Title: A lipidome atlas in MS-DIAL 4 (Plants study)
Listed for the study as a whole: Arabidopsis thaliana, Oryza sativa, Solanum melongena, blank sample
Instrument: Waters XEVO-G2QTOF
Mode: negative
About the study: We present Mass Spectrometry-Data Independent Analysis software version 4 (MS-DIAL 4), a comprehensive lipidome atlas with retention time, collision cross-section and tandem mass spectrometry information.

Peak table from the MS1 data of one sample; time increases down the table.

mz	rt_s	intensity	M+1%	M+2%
124.051	3	5.5e2	-	-
297.872	4	2.5e2	-	-
146.938	4	4.5e2	-	-
101.938	4	3.9e2	-	-
249.981	4	3.0e2	-	-
215.871	5	3.5e2	-	-
263.895	5	3.0e2	-	-
207.838	5	5.0e2	-	-
159.983	5	2.6e2	-	-
206.975	5	6.6e2	-	-
161.851	5	2.6e2	-	-
324.716	5	3.5e2	-	-
318.720	5	2.6e2	-	-
229.878	6	2.8e2	-	-
136.052	6	2.8e2	-	-
257.817	6	5.0e2	-	-
160.841	6	4.0e2	-	-
137.009	6	3.0e2	-	-
182.834	6	2.6e2	-	-
259.816	6	3.2e2	-	-
341.049	6	3.2e2	-	-
217.865	7	3.3e2	-	-
134.035	7	3.0e2	-	-
229.873	8	3.3e2	-	-
144.879	8	3.0e2	-	-
322.713	8	4.3e2	-	-
313.968	8	2.8e2	-	-
239.901	8	2.5e2	-	-
178.978	9	7.1e2	-	-
223.837	9	3.0e2	-	-
210.950	9	4.9e2	-	-
145.926	9	4.2e2	-	-
256.956	10	5.1e2	-	-
142.884	10	2.9e2	-	-
174.955	10	2.6e2	-	-
145.930	10	4.2e2	-	-
257.821	10	4.4e2	-	-
101.933	10	3.4e2	-	-
249.977	10	2.9e2	-	-
205.840	11	4.4e2	-	-
160.841	11	4.0e2	-	-
299.002	11	3.9e2	-	-
217.868	11	5.2e2	-	-
146.965	11	3.1e2	-	-
255.823	11	6.2e2	-	-
207.975	11	2.5e2	-	-
217.863	11	3.7e2	-	-
150.066	11	2.8e2	-	-
135.902	11	2.4e2	-	-
125.876	12	4.4e2	-	-
303.942	12	4.2e2	-	-
341.049	12	4.7e2	-	-
173.927	12	2.7e2	-	-
205.841	12	4.1e2	-	-
127.052	12	2.5e2	-	-
144.926	13	5.1e2	-	-
207.836	13	3.2e2	-	-
125.872	13	3.9e2	-	-
145.929	13	2.8e2	-	-
107.026	13	3.1e2	-	-
379.080	13	5.1e2	-	-
799.202	15	7.3e2	-	-
755.180	15	7.3e2	-	-
385.112	15	6.1e2	-	-
225.061	15	3.7e2	-	-
837.230	16	7.0e2	-	-
565.195	16	6.2e2	-	-
721.204	16	5.5e2	-	-
106.041	16	2.6e2	-	-
415.198	16	5.4e2	-	-
431.096	16	4.9e2	-	-
867.249	16	4.7e2	-	-
524.133	16	2.7e2	-	-
145.014	18	5.0e2	-	-
507.125	18	4.5e2	-	-
136.050	18	3.5e2	-	-
893.264	18	3.3e2	-	-
448.094	18	3.2e2	-	-
495.133	20	6.8e2	-	-
609.165	20	6.3e2	-	-
807.204	20	5.2e2	-	-
685.125	21	3.2e2	-	-
392.060	21	5.9e2	-	-
523.130	21	3.9e2	-	-
134.038	21	3.2e2	-	-
686.128	21	2.8e2	-	-
163.039	22	6.2e2	-	-
897.254	22	5.0e2	-	-
221.841	22	3.3e2	-	-
269.048	22	7.0e2	-	-
465.084	22	3.6e2	-	-
658.131	22	3.4e2	-	-
727.244	23	3.7e2	-	-
328.060	23	3.6e2	-	-
187.943	23	3.2e2	-	-
315.052	23	2.6e2	-	-
269.045	24	4.4e2	-	-
190.928	24	5.1e2	-	-
102.947	24	4.6e2	-	-
106.040	24	3.6e2	-	-
